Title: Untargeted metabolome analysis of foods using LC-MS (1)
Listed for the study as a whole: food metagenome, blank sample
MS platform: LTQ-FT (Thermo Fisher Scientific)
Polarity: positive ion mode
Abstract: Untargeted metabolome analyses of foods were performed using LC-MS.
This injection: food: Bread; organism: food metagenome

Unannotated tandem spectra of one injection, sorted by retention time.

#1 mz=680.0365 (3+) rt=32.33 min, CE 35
953.9073:100 798.2261:94 636.4419:74 1998.6530:54 796.0118:53 1999.5172:50 862.4169:49 1934.5951:48 1983.6344:47 897.2552:45 630.6315:35 1971.5129:30 853.2252:30 1977.2830:29 1937.0125:29 796.7517:25 1984.8871:24 1952.4857:19 626.7978:18 854.1212:17 793.2664:16 1857.6156:15

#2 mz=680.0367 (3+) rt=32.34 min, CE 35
1947.4381:100 953.6328:63 796.0555:53 636.3665:52 792.9771:45 797.9343:43 954.3624:41 897.3577:39 1965.9822:36 630.3233:36 1994.3069:35 853.4034:34 798.5432:31 888.4085:30 862.5837:22 1857.1995:19 531.2836:18 796.8378:15 444.3024:15 1990.9298:14 1987.6818:14 668.5100:14

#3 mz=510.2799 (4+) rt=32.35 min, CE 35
636.2524:100 630.3425:15 498.8954:10 796.2398:10 1961.8870:7 598.4877:6 637.0354:5 1959.4930:5 1986.9650:5 1892.0070:4 501.7830:4 531.3006:3 1889.9906:3 1964.1687:3 626.8803:3 492.8793:2 1943.4628:2

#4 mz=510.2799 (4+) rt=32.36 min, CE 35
636.4572:100 630.4819:17 598.7574:10 796.2534:7 501.8303:3 626.8488:3 637.9662:3 1952.0961:3 852.9478:3 532.5091:2

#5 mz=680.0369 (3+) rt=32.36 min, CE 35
1996.7743:100 1978.2970:94 1979.6683:76 1877.4598:61 1955.0339:61 953.4977:53 1984.6891:52 798.0742:50 1993.4965:49 1986.8748:45 1946.4340:42 954.1102:38 1968.2971:38 636.4000:37 1995.7198:32 897.3842:32 1856.2924:31 1883.7887:31 796.1696:30 1970.0746:27 1974.9523:26 630.4031:25

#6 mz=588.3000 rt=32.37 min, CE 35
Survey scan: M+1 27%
455.1906:100 356.2214:37 361.1726:11 570.5865:8 555.1995:8 228.0309:7 576.4392:6 526.4022:6 571.3783:5 574.1686:5 438.1273:4 578.8139:4 343.2819:3 507.1209:3 562.0388:3 427.1304:3 564.9306:2 514.2374:2

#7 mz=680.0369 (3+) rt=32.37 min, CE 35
954.2305:100 798.2092:79 796.2720:79 636.4019:69 953.5410:41 862.2017:40 793.3157:35 630.2000:34 1964.0671:32 897.7820:30 897.0881:24 853.7706:19 626.9847:19 668.7729:18 1975.5153:18 1984.9913:18 852.8074:17 1827.6516:16 1939.6331:15 444.3213:15 1988.4354:15 797.2476:14

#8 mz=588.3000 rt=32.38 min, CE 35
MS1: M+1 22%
455.2084:100 356.1875:35 361.1412:15 555.2990:13 571.3907:7 227.9485:6 343.1180:6 570.3698:5 427.3043:4 576.5042:4 579.0408:4 438.2694:4 574.5366:3 577.3333:3 344.0382:3 519.0483:3 565.7070:2 550.2689:2 527.0718:2

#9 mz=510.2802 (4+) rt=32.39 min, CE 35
636.4791:100 1987.2136:14 630.7479:9 598.6016:7 796.2957:6 630.1379:6 1993.5476:3 501.9411:3 626.8825:2 1984.0419:2 532.7532:2

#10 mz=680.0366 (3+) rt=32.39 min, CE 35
1983.5963:100 1991.2147:71 796.1891:66 953.6002:48 636.4429:47 798.6668:46 1986.5248:46 792.9338:41 954.2012:37 630.3174:31 897.3474:29 1966.4700:28 1934.9596:27 797.9121:27 1981.1215:21 1974.1017:19 853.8041:19 862.2066:18 1962.9349:17 665.7903:17 1968.8048:16 1969.5909:16

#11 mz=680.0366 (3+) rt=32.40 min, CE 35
1983.8600:100 953.8630:45 798.2300:42 636.3779:26 1968.5339:24 796.0598:20 897.2811:20 630.2957:19 1926.0216:17 1861.0154:13 954.5845:13 862.4456:13 1988.5428:13 1969.2260:12 1882.6311:10 1955.6307:10 1974.1969:10 793.3754:10 568.8545:10 796.7790:10 853.8077:9 626.8777:8

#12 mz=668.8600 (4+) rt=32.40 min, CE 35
1947.1495:100 1958.6687:88 1932.5123:82 655.4780:70 842.0789:68 1990.8098:60 1897.2667:57 1972.8479:56 1974.9675:56 1976.1737:55 1912.8337:51 656.3073:46 1995.1666:44 1847.7150:44 1978.1166:44 631.8858:42 1937.7336:38 1977.0496:37 848.0267:36 1994.1487:33 1966.1345:32 1943.3041:31

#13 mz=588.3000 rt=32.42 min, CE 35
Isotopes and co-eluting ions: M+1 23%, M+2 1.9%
455.2163:100 356.2245:37 555.1987:16 361.2318:15 228.0098:8 570.2182:8 571.3344:5 556.0568:5 427.2785:5 438.1909:4 343.2592:4 577.3530:3 576.6278:3 579.3133:3 526.7811:3 550.7626:2 339.2379:2 519.3787:2

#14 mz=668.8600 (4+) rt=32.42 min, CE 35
655.3507:100 1893.9626:98 842.2143:88 614.8293:81 1974.2458:80 631.7974:78 848.1793:57 1987.1160:57 650.7670:57 1988.7107:53 1982.3087:50 1917.3329:46 825.5059:42 836.1261:41 607.4182:39 1970.1921:38 684.9433:36 1995.9987:35 653.0388:35 837.1854:34 651.6473:34 603.2197:33

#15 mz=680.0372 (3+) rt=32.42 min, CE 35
953.8448:100 798.2714:87 636.4359:76 796.2878:59 1980.3557:42 630.5694:36 954.7793:30 897.3287:29 862.3599:25 1965.2990:21 853.5077:21 1959.1544:21 1998.8722:18 797.1459:17 799.1052:16 898.3194:15 531.2993:14 627.2451:14 668.5301:13 626.5277:12 1946.2878:12 1985.1980:11

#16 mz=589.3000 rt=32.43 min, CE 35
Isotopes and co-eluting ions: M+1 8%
455.1927:100 356.1970:33 456.3050:23 361.2296:16 357.3449:6 555.8222:6 571.2914:6 228.0294:5 570.2650:5 343.2169:5 438.2607:4 427.1671:3 362.3016:3 344.2132:3 577.1260:2

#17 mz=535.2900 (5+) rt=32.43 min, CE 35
631.6974:100 518.9183:90 658.0431:80 636.1778:61 1944.8776:57 602.3588:42 627.2388:36 493.8143:35 518.2109:33 522.6783:30 1954.8175:29 1992.7941:27 1987.7888:25 1947.6808:24 652.2580:21 1970.0320:20 1912.5833:20 1971.0671:19 1998.0983:18 489.2255:18 636.8226:18 525.1747:18

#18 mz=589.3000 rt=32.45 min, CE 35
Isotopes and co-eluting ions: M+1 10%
455.2178:100 356.2262:31 456.3236:25 361.1544:16 228.0465:7 357.2682:7 571.3121:6 555.6220:6 570.2690:5 438.3649:4 343.1818:4 427.2302:4 362.2651:3 579.6459:3 200.1547:2 344.2379:2

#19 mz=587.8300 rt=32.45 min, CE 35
455.2410:100 356.1994:39 555.2570:35 361.1862:16 343.0552:8 228.1253:7 576.6846:6 431.7855:5 570.3049:5 438.1742:4 572.1784:4 571.2629:4 577.5588:4 427.1520:4 576.0242:4 574.9488:4 551.2286:4 507.0670:3 579.3121:3 550.5809:3 543.7477:3 526.3039:3

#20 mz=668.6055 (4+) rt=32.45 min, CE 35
655.3952:100 614.8926:84 841.8620:66 631.6057:61 650.9482:53 1998.5222:52 636.3240:46 837.3547:45 1985.9426:40 610.4962:38 607.3861:38 847.8234:36 775.9431:36 628.4738:35 803.6949:32 848.4725:32 619.5473:30 1994.4977:29 1962.5090:26 624.0206:25 722.7062:24 842.6801:23

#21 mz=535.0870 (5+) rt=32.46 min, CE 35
636.1763:100 518.5867:97 657.9518:84 631.6980:69 1992.8361:67 493.7932:52 522.6675:50 1991.3082:34 651.8530:27 515.3781:27 602.2766:26 511.5308:26 627.2066:25 489.2727:24 1980.9235:23 1981.9296:22 1956.5476:21 1937.4469:20 514.0723:18 1910.6038:16 519.4998:16 1991.9812:15

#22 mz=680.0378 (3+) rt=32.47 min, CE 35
953.8201:100 798.2337:72 897.3838:54 954.7574:51 636.3250:50 862.2598:40 796.0430:39 630.5866:38 796.8441:31 853.7425:29 799.2512:28 1971.7032:24 1986.5328:19 1982.3258:18 787.4726:18 636.9369:17 626.9571:17 898.2771:15 1974.3196:15 1991.1010:15 444.2635:14 531.2798:13

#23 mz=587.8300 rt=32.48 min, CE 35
455.2909:100 555.2521:52 356.2406:38 361.2924:15 526.5529:13 550.8049:12 571.2563:11 228.0450:10 576.7266:8 343.1803:8 431.8101:6 579.1802:5 572.6671:5 571.9727:5 570.2777:5 527.6029:4 438.2744:4 519.4689:4 427.2881:4 574.8433:4 549.9621:4 548.1705:3

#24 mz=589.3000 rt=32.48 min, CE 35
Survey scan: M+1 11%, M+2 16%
455.1749:100 356.1784:37 456.2759:28 361.1652:18 357.2811:7 556.0081:7 571.3246:7 343.2275:6 228.0253:6 570.3855:5 438.3559:4 362.1237:3 432.3784:3 344.1949:3 551.9208:2 427.4374:2 200.1549:2

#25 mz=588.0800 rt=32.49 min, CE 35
455.3445:100 356.2291:38 555.4448:36 361.1639:15 526.6254:12 576.6978:10 228.1053:8 570.5237:8 579.1225:7 554.8112:7 454.7089:6 549.9966:6 343.1535:6 572.4844:5 427.2734:5 551.0554:5 571.4144:4 577.5740:4 438.3858:4 431.8276:4 548.4194:3 543.6142:3

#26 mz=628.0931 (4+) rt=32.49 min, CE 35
794.0416:100 615.1440:66 787.9001:57 595.8411:47 610.6237:30 591.1647:27 782.1205:26 755.7145:25 1924.9211:22 674.7003:22 617.0953:17 775.9667:16 1952.1746:16 586.7676:14 612.8348:14 749.8206:12 743.8084:11 603.2965:10 789.3027:10 1990.5647:10 788.6140:10 588.0423:10

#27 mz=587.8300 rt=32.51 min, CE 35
555.2681:100 455.2922:77 356.1818:28 576.4433:18 550.8129:13 571.4484:12 361.2169:11 577.1535:11 526.5447:11 549.8237:10 431.9824:8 572.2862:7 579.4518:7 574.9348:6 558.7021:6 228.0699:6 573.5142:5 570.1861:5 343.2827:5 489.2596:4 427.2913:4 472.2208:4

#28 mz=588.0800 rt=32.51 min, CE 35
455.2540:100 555.3099:80 356.2202:40 576.6710:18 361.1279:17 550.7068:12 526.5135:10 228.0254:8 572.4568:8 343.2208:7 575.1971:7 570.2845:6 579.6013:6 549.8085:6 543.8063:6 578.9946:6 554.6563:5 506.9908:5 432.0332:5 577.4962:5 571.2184:4 438.0378:4

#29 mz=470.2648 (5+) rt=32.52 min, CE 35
555.2028:100 549.9824:96 437.4977:76 457.8252:50 412.6702:43 550.7169:28 582.9766:27 454.2541:27 602.2354:25 701.5776:16 380.4835:16 1926.4406:15 1986.6692:14 430.4221:13 1992.9838:12 1978.5028:11 507.0197:11 1995.4475:10 1949.0309:9 526.4864:9 1997.1351:7 459.8712:7

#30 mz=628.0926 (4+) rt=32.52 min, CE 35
794.1411:100 614.9401:52 788.0966:46 595.5992:44 591.2178:35 755.7078:27 610.5552:26 612.5421:15 793.4857:15 619.4542:15 782.1199:14 1933.0682:12 602.8255:11 776.0221:11 586.8533:11 588.0023:11 1972.1633:10 596.8152:10 668.5965:9 607.4366:9 606.5745:9 1946.8953:9

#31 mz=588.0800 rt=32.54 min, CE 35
555.3218:100 455.3646:75 356.1986:30 576.7033:23 550.9559:20 579.0643:16 361.1304:16 526.5890:15 571.7874:14 432.0054:9 519.5782:8 573.2303:7 543.7576:7 454.7267:7 228.1324:7 506.9927:6 570.3035:5 549.8663:5 556.3090:4 343.2501:4 577.6629:4 427.3705:3

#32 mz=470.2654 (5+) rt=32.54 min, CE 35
550.1328:100 555.1593:72 437.4179:56 1991.5193:33 1993.2537:33 457.7902:31 412.7679:24 454.2502:24 602.2902:19 583.0342:13 380.4117:12 430.5048:11 506.9191:10 526.7327:8 444.1626:8 543.8939:7 585.0689:6 1945.3036:5 701.4261:5 459.8659:4 1892.6849:4 1965.3103:4

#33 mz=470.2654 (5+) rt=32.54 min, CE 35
555.2075:100 549.8947:94 437.4574:66 457.8308:43 550.7933:36 412.6725:35 454.2038:27 583.0623:21 602.2986:20 1954.7096:18 380.4349:16 506.8965:15 701.5630:12 526.5316:11 444.2648:10 430.5586:10 1942.0784:7 1992.0554:7 1927.2229:7 459.9104:7 585.0809:7 620.8450:6

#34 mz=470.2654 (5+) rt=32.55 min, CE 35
555.1280:100 549.8576:88 437.3409:65 457.7362:50 1997.7800:42 550.7723:33 412.6632:33 454.2251:30 582.9881:26 602.4110:21 1974.7136:19 380.3889:14 1940.2325:13 506.7679:13 701.6418:12 1997.0287:12 459.9685:12 430.4573:9 620.5926:8 543.9753:7 1905.5477:6 440.4024:6

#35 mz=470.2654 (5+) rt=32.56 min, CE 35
549.8973:100 555.0980:90 437.3672:70 457.6771:35 412.6083:35 454.2329:27 602.3329:27 550.7872:26 582.8886:18 506.9036:16 430.5348:14 459.8295:13 526.5328:12 380.4817:10 1976.5173:10 1935.1012:10 620.7109:8 1987.0032:8 701.4930:7 1991.1487:7 1974.2780:7 444.2738:6

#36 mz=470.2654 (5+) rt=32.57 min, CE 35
549.9264:100 555.1126:91 437.4522:72 412.7603:52 457.8473:50 454.2234:38 550.7984:36 582.9326:29 602.3045:24 701.4926:11 380.4718:10 430.4106:10 526.4847:10 1997.5651:9 1974.1442:9 425.8815:9 1907.5370:8 444.2195:8 1985.4963:7 506.7502:7 1879.0339:7 585.2574:7

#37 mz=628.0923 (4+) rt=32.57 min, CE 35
794.0660:100 788.1346:42 595.7679:40 614.9033:32 755.8524:23 591.1494:23 610.6221:20 674.7462:18 617.0228:14 586.6241:13 615.5414:12 781.9291:12 749.8359:11 612.3764:11 775.9675:9 712.8434:9 619.6249:8 602.6872:7 1962.8334:7 668.8063:7 1950.3118:6 582.3949:6

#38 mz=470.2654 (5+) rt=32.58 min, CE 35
550.0546:100 555.2288:86 437.4794:72 457.8796:51 412.7144:34 454.2412:27 602.2990:19 551.0640:18 380.4010:17 1996.1722:17 1993.8082:14 583.0269:12 430.4385:9 459.8621:7 506.9955:7 1951.1775:7 701.5152:7 526.6646:6 1982.6566:6 1979.4030:6 444.3202:4 621.0604:4

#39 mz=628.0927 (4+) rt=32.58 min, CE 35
794.0729:100 1993.0725:35 591.3613:33 595.6957:31 614.9494:27 787.9526:26 610.4026:26 755.7480:24 674.6484:22 781.9600:22 1965.0011:20 1967.1793:19 749.8761:18 586.7003:14 740.0074:13 616.0547:12 668.6373:10 788.8672:9 1973.7317:9 612.7001:9 603.9177:9 712.8287:8

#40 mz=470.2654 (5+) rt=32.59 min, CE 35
549.9138:100 555.1148:96 437.3415:55 457.7962:44 550.7421:34 412.6374:31 454.2210:29 582.9516:24 602.2496:20 430.4439:17 543.8185:10 701.4976:10 380.3691:10 506.9820:9 1904.3376:9 459.8238:7 526.5189:7 1844.6783:7 438.0801:7 620.6670:6 1991.5110:6 1973.2594:5

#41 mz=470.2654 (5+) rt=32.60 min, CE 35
555.2441:100 549.9471:74 437.4840:73 457.8775:57 550.7671:48 412.7191:48 454.2778:32 1948.7755:22 602.3027:19 380.4161:17 583.0127:16 430.6550:14 701.5930:13 459.7738:11 433.0067:8 526.5867:8 585.2990:7 603.2582:7 506.9396:7 544.3002:6 658.8964:6 444.2171:5

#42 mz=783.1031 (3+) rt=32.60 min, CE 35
739.9224:100 930.3311:41 1987.3342:40 647.1768:38 772.3869:37 1051.9910:32 771.6577:32 873.9053:30 987.4080:23 701.5397:18 1047.9502:18 702.2641:18 931.1263:18 1055.5591:17 769.0912:15 921.5059:14 734.6175:13 915.3021:13 733.8384:12 1917.0814:11 768.3731:11 1998.7633:10

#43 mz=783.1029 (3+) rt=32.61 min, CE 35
739.9334:100 771.7812:84 647.1677:52 930.3975:45 701.6398:34 873.5286:29 733.9761:26 1051.6049:25 739.2694:24 1052.3208:24 1047.8792:24 874.1833:21 987.3731:21 824.3636:20 768.4156:20 1971.4846:19 658.7360:18 695.8381:17 1952.3771:17 1970.7825:17 1055.4441:13 765.9171:13

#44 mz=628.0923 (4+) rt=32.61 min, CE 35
793.9455:100 595.8802:58 1990.0304:51 615.1144:44 794.7035:40 591.4383:36 755.9081:31 787.9152:27 788.7006:24 1993.7467:22 674.8152:21 610.8171:20 619.4404:15 782.1979:13 712.7744:11 1968.1434:11 749.8051:10 668.7583:10 604.3808:9 607.3868:9 637.1714:9 1980.3312:9

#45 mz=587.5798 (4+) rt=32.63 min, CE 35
740.2532:100 555.3649:39 620.8127:20 701.6545:16 739.4327:11 576.6191:9 455.2115:9 702.3345:8 658.8503:8 551.0856:6 1987.3309:6 647.1647:5 526.5608:5 734.5750:5 550.0934:4 1981.0364:4 431.7888:4 356.3187:4 579.1234:3 519.6525:3 572.4837:3 733.8715:3

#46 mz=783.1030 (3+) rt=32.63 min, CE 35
1989.3409:100 739.9944:30 1981.8983:27 771.9808:20 1973.4674:18 647.1934:15 1972.3759:14 701.7479:13 1051.8999:12 1951.3922:10 874.2576:9 930.1581:9 1978.6649:8 768.2862:8 734.3674:8 930.9570:8 1052.6814:7 915.3051:7 1039.4988:5 696.0275:5 771.3651:5 987.2899:5

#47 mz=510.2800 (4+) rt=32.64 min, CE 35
636.3568:100 630.4199:14 1985.8629:13 598.6055:8 1998.1124:5 795.9769:5 796.6163:4 627.0613:4 1972.9856:3 637.3521:3 532.2805:3 501.6677:3 1983.7625:2 1989.8448:2 1992.2411:2 1910.0125:2 1970.8401:2 1975.5060:2 592.5336:2

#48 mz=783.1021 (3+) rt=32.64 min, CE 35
739.8290:100 771.9109:40 701.6950:39 1987.9501:38 647.1823:37 930.3934:37 873.7744:34 1999.7242:27 1051.6235:22 1980.5564:21 987.3904:18 733.8781:18 1957.5778:18 1983.3209:17 771.2465:15 1989.3549:15 695.8809:14 1052.2480:14 1991.3956:13 824.2857:13 1960.4266:12 1935.2050:12

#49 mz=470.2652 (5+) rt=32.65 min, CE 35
555.2429:100 549.9911:60 437.4415:58 1999.2943:56 550.7455:46 457.9188:42 412.7701:31 454.3205:27 602.3297:19 583.0772:14 380.4069:12 1956.0543:10 444.4240:9 526.5367:8 430.4655:8 1991.2736:8 507.0174:8 1948.2032:7 1987.9655:7 440.9516:6 432.7608:6 459.9521:6

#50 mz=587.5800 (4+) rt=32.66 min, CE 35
740.4171:100 555.3034:75 739.7558:73 702.0754:37 1993.7382:21 621.1183:14 658.6939:14 576.6285:14 455.3002:11 550.9604:11 734.1179:10 1965.1008:10 526.6313:10 579.1209:10 620.4600:9 431.8570:6 647.4580:6 572.2971:6 734.9391:5 701.3381:5 549.9382:4 356.3227:4

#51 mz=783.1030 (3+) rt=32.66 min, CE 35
740.0144:100 1997.4622:61 1938.6165:47 772.1776:43 647.2947:36 1981.8541:35 930.8439:29 1875.2113:28 1052.0891:26 873.8062:23 701.5629:23 733.9196:21 930.0657:19 1998.7678:19 695.9081:17 771.5310:16 987.3901:16 768.2147:13 1949.1315:12 1047.8291:12 1053.2976:10 769.3007:9

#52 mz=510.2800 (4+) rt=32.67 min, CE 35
636.3768:100 630.4224:15 796.2966:9 598.5920:7 1984.9056:6 1997.2491:5 627.1253:3 1936.8494:2 501.7249:2 888.2595:2

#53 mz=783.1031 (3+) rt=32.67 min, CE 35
739.8500:100 771.7097:76 1993.4950:63 930.3377:42 1052.0327:35 772.3692:33 1954.5824:33 734.3068:30 1879.2540:29 701.7620:29 1869.1145:28 987.4182:28 647.4138:28 768.3224:23 874.1683:23 824.2606:22 1964.4774:22 873.5135:20 1998.9817:19 1048.0182:18 915.4133:16 1039.1443:16

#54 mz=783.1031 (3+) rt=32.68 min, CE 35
739.8277:100 771.8752:50 701.7833:43 873.7957:30 930.4746:27 740.5732:25 647.0576:24 1930.5135:22 772.6357:22 1773.9558:21 1052.3781:20 931.3026:17 768.2449:16 733.8612:16 647.7938:16 1985.1232:15 1979.3289:15 1938.1681:15 1051.6627:12 987.3821:12 759.7434:11 734.6356:11

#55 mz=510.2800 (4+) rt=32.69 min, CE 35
636.3608:100 630.5145:16 1972.2484:12 1996.1716:10 598.4728:7 796.6563:5 796.0272:5 501.5234:3 627.0036:3 532.6317:3 637.3221:3

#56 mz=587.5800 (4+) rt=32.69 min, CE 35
740.4436:100 739.7429:60 555.3889:48 620.7555:27 701.6932:25 1982.3396:21 702.3404:13 1978.8326:12 658.6848:11 579.1922:10 526.5839:10 550.8691:10 455.3310:9 1968.8488:9 576.6205:9 647.2316:8 431.8913:7 550.0867:6 734.0743:6 554.7325:5 1956.4435:5 1889.3557:5

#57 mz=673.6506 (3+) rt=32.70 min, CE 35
866.7676:100 895.2090:80 810.2072:21 1996.9519:21 1989.1063:10 1913.3445:9 801.0486:7 1983.4237:7 886.3115:6 288.2148:6 1951.6063:6 1944.1691:5 597.1274:5 656.6880:5 1991.0565:4 629.7315:4 655.1749:4 661.2764:4 847.3106:4 761.4886:4 651.8892:4 659.7513:3

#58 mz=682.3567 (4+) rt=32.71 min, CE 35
1881.3722:100 797.2094:89 835.2337:87 1955.2482:83 1985.0544:59 1964.0966:56 530.0903:54 797.9005:53 1991.4445:43 1987.0262:43 1934.2522:40 1992.9783:37 729.8716:30 1907.3352:30 1966.0154:25 1973.5153:23 836.0389:23 1058.5951:22 1983.8600:21 1997.9075:21 1898.0961:19 1824.2748:17

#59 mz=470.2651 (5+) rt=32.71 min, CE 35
555.2107:100 550.1158:92 437.4955:67 457.9002:50 412.7733:33 454.3299:29 1953.1678:25 551.0723:20 602.3267:18 582.8897:16 1991.2050:15 380.4931:14 526.6003:11 1966.6467:9 1988.9847:9 583.6118:9 430.6717:8 444.2569:8 701.6879:8 459.6985:6 506.8370:6 1951.2421:6

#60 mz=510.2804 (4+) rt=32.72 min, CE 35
636.3134:100 630.4269:18 598.6250:12 796.0756:8 1998.4377:4 1986.7312:4 1984.1190:4 1982.6813:4 1967.6346:3 1985.5012:3 1995.2037:3 796.7007:3 626.8110:2 1961.8058:2
